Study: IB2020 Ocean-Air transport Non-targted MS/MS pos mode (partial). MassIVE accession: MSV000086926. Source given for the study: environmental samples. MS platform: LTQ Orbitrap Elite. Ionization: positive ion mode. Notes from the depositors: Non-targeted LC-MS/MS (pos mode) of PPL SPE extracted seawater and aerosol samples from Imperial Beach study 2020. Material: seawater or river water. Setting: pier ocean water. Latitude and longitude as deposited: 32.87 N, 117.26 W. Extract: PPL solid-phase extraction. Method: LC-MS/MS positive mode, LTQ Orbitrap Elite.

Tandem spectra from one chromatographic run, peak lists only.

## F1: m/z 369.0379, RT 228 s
strong (>30%): 369.0370
medium (5-30%): 129.0363 151.0572 209.0988 304.1150 336.1393 337.1385 351.1566
weak (<5%): 76.0857 77.9524 119.0853 144.0598 185.0981 191.0883 196.0931 213.0929 227.1099 248.1290 252.0148 277.0825 277.1126 279.0341 285.2369 290.1023 291.0994 292.1194 294.1705 306.7880 308.1113 309.1155 309.1474 350.1198 350.1592 350.1925 351.0974 351.1943

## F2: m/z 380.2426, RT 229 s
strong (>30%): 380.2428
weak (<5%): 348.1599 349.1745 363.1931

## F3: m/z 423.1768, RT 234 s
strong (>30%): 373.1355 391.1498

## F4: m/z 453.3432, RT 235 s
strong (>30%): 453.2242 453.3416
medium (5-30%): 452.2268

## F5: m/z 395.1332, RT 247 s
strong (>30%): 395.1286
medium (5-30%): 363.1552 363.1908 377.1707
weak (<5%): 50.9150 64.0819 75.8947 107.8534 116.0420 127.1241 127.9684 139.0127 164.1313 321.1452 331.0424 377.1230

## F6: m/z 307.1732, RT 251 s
strong (>30%): 185.1361 307.1727
medium (5-30%): 186.1394

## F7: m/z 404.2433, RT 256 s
strong (>30%): 404.2418
weak (<5%): 234.0950 276.1587 308.2761 344.1524 372.1076 372.1487 386.0585 386.1575 386.1941 386.2328

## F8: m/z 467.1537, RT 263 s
strong (>30%): 61.9435 70.9714 104.0942 156.8884 195.1172 211.0772 254.1366 255.1368 269.1539 288.0506 322.7711 336.0139 449.1402 449.1864

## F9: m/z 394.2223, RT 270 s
strong (>30%): 394.2195
weak (<5%): 274.8712

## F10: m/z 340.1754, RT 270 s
strong (>30%): 203.1062 294.1692 340.1768
medium (5-30%): 95.0850 140.0701 155.1064 161.0957 166.0856 175.1113 179.1062 193.1218 202.1221 205.1221 207.1375 212.0913 220.0958 230.1169 234.1126 234.1483 235.1321 248.0910 248.1270 262.1076 262.1431 266.1011 276.1223 280.1170 280.1541 281.1133 295.1728 308.1129 308.1491 322.1286
weak (<5%): 74.0233 290.1019 294.1371

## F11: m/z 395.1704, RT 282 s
strong (>30%): 394.2571 395.1255 395.1673 395.2170 395.2596
medium (5-30%): 394.2187
weak (<5%): 394.1457

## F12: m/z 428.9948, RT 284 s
strong (>30%): 369.1412 411.1902

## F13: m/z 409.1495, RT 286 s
strong (>30%): 409.1440
weak (<5%): 349.1327 377.1250 391.1375

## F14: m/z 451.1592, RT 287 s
strong (>30%): 451.1557
weak (<5%): 78.1125 78.9082 109.0153 161.0227 181.9380 185.0247 214.1586 227.0877 252.8319 259.9510 321.0438 423.2086

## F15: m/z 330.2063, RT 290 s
strong (>30%): 330.2067
weak (<5%): 115.0384 156.0652 160.1118 188.0914 217.1222 224.0909 228.1232 238.1078 242.1200 256.1158 266.1014 270.0777 270.1096 270.1356 271.1107 284.1335 288.1240 298.1293 302.1415 312.0899 312.1244 312.1643

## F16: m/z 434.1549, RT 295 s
strong (>30%): 138.1271 434.1521
medium (5-30%): 306.2417

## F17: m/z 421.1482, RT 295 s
strong (>30%): 421.1456
weak (<5%): 389.1666

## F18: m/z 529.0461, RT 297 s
strong (>30%): 72.0527 95.1100 104.1196 154.0998 154.1388 161.0957 249.9703 277.8177 314.7511 365.1152 389.0340 479.1855 493.2464 497.2001 511.2201
medium (5-30%): 89.9888

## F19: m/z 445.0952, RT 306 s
strong (>30%): 445.0945
medium (5-30%): 297.0569 301.0519
weak (<5%): 167.0310 171.0259 315.0677 357.0776 385.0714 413.1677

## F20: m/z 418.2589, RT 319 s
strong (>30%): 344.2209 418.2577

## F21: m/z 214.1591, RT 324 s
strong (>30%): 214.1587
weak (<5%): 213.0699

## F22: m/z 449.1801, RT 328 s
strong (>30%): 153.0898 245.1505 269.1238 369.1771 387.1746 389.1680 405.1487 417.1591 431.1720
medium (5-30%): 63.0345 91.0546 99.9916 107.0853 152.0206 159.0802 181.2353 217.1211 217.7507 231.2283 263.1634 285.1080 320.3340 353.0630 357.1392 369.1372 387.1360 440.6854

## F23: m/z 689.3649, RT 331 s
strong (>30%): 176.1064 601.3459 689.3619
medium (5-30%): 177.1104 206.1170 602.3491
weak (<5%): 234.1116

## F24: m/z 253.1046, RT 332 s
strong (>30%): 253.1035
weak (<5%): 147.0806 161.0591 165.0904 175.0747 175.1110 179.0698 179.1061 182.0147 193.0500 193.0854 193.1008 193.1195 197.0955 197.1321 207.1015 207.1167 207.1376 211.0766 211.0959 211.1117 221.0804 221.0935 221.1173 225.0553 225.0906 225.1273 235.1122 235.1326

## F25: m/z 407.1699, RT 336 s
strong (>30%): 407.1658
weak (<5%): 175.0743 315.1301 361.1697 363.1380 363.1738 375.1006 375.1491 389.1608

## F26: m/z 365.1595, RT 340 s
strong (>30%): 217.1207 227.1055 231.1002 241.1218 245.0798 245.1157 259.0945 259.1313 269.1165 273.1099 287.0901 287.1286 291.1249 301.1442 305.1040 305.1405 315.1238 319.1544 333.0905 333.1362 347.1509
medium (5-30%): 177.0905 189.0912 199.1117 217.0849 231.1366 243.1371 255.1010 255.1371 261.1097 273.0719 273.1465 277.1423 329.1453 329.1687 347.1910

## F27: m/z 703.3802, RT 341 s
strong (>30%): 190.1220 703.3787
medium (5-30%): 220.1327 248.1273 615.3620 616.3635
weak (<5%): 191.1265 249.1287 307.1632 533.2836

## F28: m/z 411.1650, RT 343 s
strong (>30%): 393.2738 411.1611
weak (<5%): 379.1365

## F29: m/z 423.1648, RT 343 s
strong (>30%): 423.1608
medium (5-30%): 391.1352
weak (<5%): 123.0799 142.0855 143.0890 212.1760 217.0851 219.0999 239.1065 247.0952 257.1171 271.0952 271.1331 285.1107 289.1069 291.1209 299.1266 301.1402 303.1237 313.1063 313.1433 317.1393 327.1222 331.1202 345.1298 347.1469 361.1618 363.1436 373.1308 377.1574 379.1351 379.1672 387.1787 391.0965 391.1834 405.1476

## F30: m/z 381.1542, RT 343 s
strong (>30%): 381.1498
medium (5-30%): 229.0848 243.1000 257.1154 261.1100 275.0673 275.1252 285.0506 285.1105 289.1071 303.1218 317.0751 321.1366 331.1177 349.1316 363.1394
weak (<5%): 201.0901 205.0847 215.1061 217.0844 229.0602 229.1205 233.1144 241.1221 245.1153 247.0948 257.0551 259.1311 271.0948 271.1315 285.1466 289.1428 299.0653 303.1590 307.1195 335.1509

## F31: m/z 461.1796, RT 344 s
strong (>30%): 461.1823
weak (<5%): 69.0687 70.0247 121.1393 126.0017 140.8315 164.0107 175.9411 203.0685 235.0217 238.9011 343.2004 374.2404 385.1274 412.5006 417.1870 429.1537 443.1253

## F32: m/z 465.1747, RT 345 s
strong (>30%): 465.1724
medium (5-30%): 447.2843
weak (<5%): 403.1689 421.1445 421.1819 422.6580 433.1456 447.1150 447.1633

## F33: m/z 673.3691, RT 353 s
strong (>30%): 176.1064 585.3516 586.3539 673.3668
medium (5-30%): 177.1099 206.1166 207.1195 234.1116 587.3566
weak (<5%): 235.1145 330.2397

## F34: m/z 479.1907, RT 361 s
strong (>30%): 479.1940
weak (<5%): 68.9106 94.9467 117.0280 125.9139 130.1643 158.8511 221.0806 297.1503 341.1385 357.9635 403.1700 419.1296 419.1780 429.1586 435.1585 435.2007 447.1230 447.1674 447.2141 447.3223 461.1751

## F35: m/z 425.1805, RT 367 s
strong (>30%): 425.1849
medium (5-30%): 95.0488 161.0958 173.0961 179.0698 189.0912 203.1060 241.0851 243.1010 245.0817 245.1177 255.1020 259.0957 269.1173 273.1096 283.1324 287.1275 297.1111 301.1416 305.1399 315.1221 319.1194 329.1397 333.0961 333.1342 347.1477 351.1414 357.1320 365.1728 375.1431 381.1497 393.1100 393.1526 407.1700
weak (<5%): 167.0706 243.1382

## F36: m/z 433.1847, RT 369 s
strong (>30%): 433.1906
medium (5-30%): 355.1540 373.1662 389.1537 401.1636 415.1738
weak (<5%): 135.0806 239.1071 267.1022 281.1173 285.1131 295.1327 297.1489 299.1290 309.1126 309.1491 313.1090 313.1442 323.1284 327.1241 327.1591 329.1388 337.1419 341.1027 341.1397 345.1336 355.1194 359.1519 369.1690 371.1824 373.1231 383.1497 387.1822 389.1938 401.1222 415.1355

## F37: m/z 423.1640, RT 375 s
strong (>30%): 423.1592
medium (5-30%): 391.1347
weak (<5%): 149.0958 215.1051 219.1006 227.1052 243.1004 257.1167 261.1109 271.0946 271.1311 285.1129 285.1471 299.0881 299.1278 303.1215 313.1050 313.1416 317.1383 327.1206 327.1574 331.1168 331.1539 345.1307 345.1661 347.1459 349.1270 359.1511 361.1591 363.1413 373.1667 377.1573 379.1716 391.1767 405.1442 405.1987

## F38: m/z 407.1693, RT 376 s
strong (>30%): 407.1650
medium (5-30%): 287.1262 315.1208 329.1367 347.1473 375.1421 389.1552
weak (<5%): 227.1075 241.1213 243.1366 245.1164 255.1010 255.1372 257.1165 259.0951 259.1314 269.1165 273.1103 283.1314 297.1106 297.1464 301.1056 301.1417 311.1258 315.1572 329.1724 333.1324 343.1173 343.1879 345.1668 347.1115 357.1309 361.1642 363.1725 375.1029 389.1978

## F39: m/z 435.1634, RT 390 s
strong (>30%): 241.1223 297.1494 311.1270 315.1231 315.1587 329.1394 329.1743 333.1323 339.1577 343.1172 343.1529 357.1382 357.1676 375.1433 391.1704 403.1332 403.1830 417.1442 417.1959
medium (5-30%): 135.0805 243.1016 273.1487 283.1320 285.1487 297.1108 325.1062 325.1408 359.1461 371.1826 373.1599 373.1971 375.1823 385.1256 385.1648 389.1585 389.1951

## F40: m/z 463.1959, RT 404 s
strong (>30%): 463.2018
medium (5-30%): 431.1685
weak (<5%): 123.0796 161.0957 183.0639 201.0744 201.0908 231.0999 267.1358 269.1161 287.1253 297.1476 301.1054 311.1262 311.1620 321.1472 325.1438 339.1213 339.1569 343.1163 343.1522 353.1357 359.1455 367.1889 371.1486 385.1619 387.1771 401.1482 401.1931 403.1356 403.1780 413.1587 419.1571 419.2102 431.1264 445.1819
